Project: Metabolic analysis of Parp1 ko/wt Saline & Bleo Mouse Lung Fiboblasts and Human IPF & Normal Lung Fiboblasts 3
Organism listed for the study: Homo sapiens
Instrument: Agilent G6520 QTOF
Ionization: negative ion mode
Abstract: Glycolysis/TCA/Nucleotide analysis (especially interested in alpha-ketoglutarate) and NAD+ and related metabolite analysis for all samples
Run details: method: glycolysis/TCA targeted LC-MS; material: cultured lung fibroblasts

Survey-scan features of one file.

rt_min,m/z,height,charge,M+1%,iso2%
13.98,393.085,7.1e2,-,-,-
14.00,141.125,9.8e2,-,-,-
14.02,204.004,1.7e3,-,-,-
14.03,168.027,2.6e3,-,-,-
14.03,172.957,2.2e3,-,-,-
14.03,222.934,9.2e2,-,-,-
14.03,693.448,8.7e2,-,-,-
14.05,188.938,1.0e3,-,-,-
14.05,983.993,9.5e2,-,-,-
14.05,136.892,7.2e2,-,-,-
14.07,246.982,1.4e3,-,-,-
14.07,198.967,8.8e2,-,-,-
14.07,94.981,7.1e2,-,-,-
14.08,154.943,1.8e3,-,-,-
14.08,281.249,1.4e3,-,-,-
14.10,699.493,1.7e3,1,46,-
14.10,701.506,9.7e2,1,51,-
14.12,247.038,1.2e3,-,-,-
14.12,753.441,9.8e2,-,-,-
14.12,284.270,9.6e2,-,-,-
14.12,232.921,7.6e2,-,-,-
14.13,111.016,2.1e3,-,-,-
14.13,246.899,8.2e2,-,-,-
14.15,288.055,8.9e2,-,-,-
14.18,176.040,8.0e2,-,-,-
14.18,755.976,7.5e2,-,-,-
14.20,327.888,9.1e2,-,-,-
14.20,317.933,8.0e2,-,-,-
14.20,329.883,8.0e2,-,-,-
14.22,269.929,1.7e3,-,-,-
14.22,1010.023,8.2e2,-,-,-
14.22,299.005,7.2e2,-,-,-
14.23,446.928,1.1e3,-,-,-
14.23,261.057,8.0e2,-,-,-
14.23,129.091,7.5e2,-,-,-
14.25,388.970,2.8e3,-,-,-
14.25,194.003,1.7e3,-,-,-
14.25,271.924,1.2e3,-,-,-
14.25,543.988,1.1e3,-,-,-
14.25,176.035,9.8e2,-,-,-
14.25,247.945,8.6e2,-,-,-
14.25,227.945,8.3e2,-,-,-
14.25,259.976,7.6e2,-,-,-
14.27,390.968,1.0e3,-,-,-
14.28,404.947,7.9e2,-,-,-
14.30,672.468,2.0e3,-,-,-
14.30,840.030,8.3e2,-,-,-
14.30,982.300,7.9e2,-,-,-
14.32,303.022,3.0e3,1,11,-
14.32,508.015,2.2e3,1,22,-
14.32,565.972,1.1e3,-,-,-
14.32,322.039,1.1e3,-,-,-
14.32,679.005,1.1e3,-,-,-
14.32,458.037,1.0e3,-,-,-
14.33,641.049,2.4e3,-,-,-
14.33,508.011,1.9e3,1,25,-
14.33,325.004,1.9e3,-,-,-
14.33,685.013,1.0e3,-,-,-
14.33,818.050,7.9e2,-,-,-
14.33,828.498,7.3e2,-,-,-
14.35,71.014,3.0e3,-,-,-
14.35,663.032,2.2e3,-,-,-
14.35,332.015,1.5e3,-,-,-
14.35,800.468,1.3e3,1,51,-
14.35,135.032,1.2e3,-,-,-
14.35,642.107,1.1e3,-,-,-
14.35,657.021,8.1e2,-,-,-
14.37,502.004,1.4e3,1,21,-
14.37,620.134,1.1e3,-,-,-
14.37,269.926,1.0e3,-,-,-
14.37,124.012,9.4e2,-,-,-
14.37,480.020,9.1e2,-,-,-
14.38,285.099,9.2e2,-,-,-
14.40,191.016,8.9e2,-,-,-
14.42,523.072,8.0e2,-,-,-
14.43,500.046,2.5e3,1,16,-
14.43,478.063,1.4e3,-,-,-
14.43,522.030,1.2e3,-,-,-
14.43,778.485,1.1e3,1,53,-
14.43,655.065,7.5e2,-,-,-
14.45,456.082,1.2e3,-,-,-
14.45,253.217,7.7e2,-,-,-
14.45,516.024,7.5e2,-,-,-
14.47,402.984,1.2e3,-,-,-
14.48,339.024,1.5e3,-,-,-
14.48,492.080,1.3e3,-,-,-
14.48,281.247,1.2e3,-,-,-
14.48,536.046,1.0e3,-,-,-
14.48,223.019,9.1e2,-,-,-
14.48,729.003,7.1e2,-,-,-
14.50,514.063,2.8e3,1,24,-
14.50,142.019,1.2e3,-,-,-
14.50,171.136,1.1e3,-,-,-
14.50,530.038,8.2e2,-,-,-
14.50,721.475,7.9e2,-,-,-
14.52,644.435,7.3e2,-,-,-
14.53,190.049,1.2e3,-,-,-
14.55,674.483,2.5e3,-,-,-
14.55,432.975,7.3e2,-,-,-
14.57,184.001,1.5e3,-,-,-
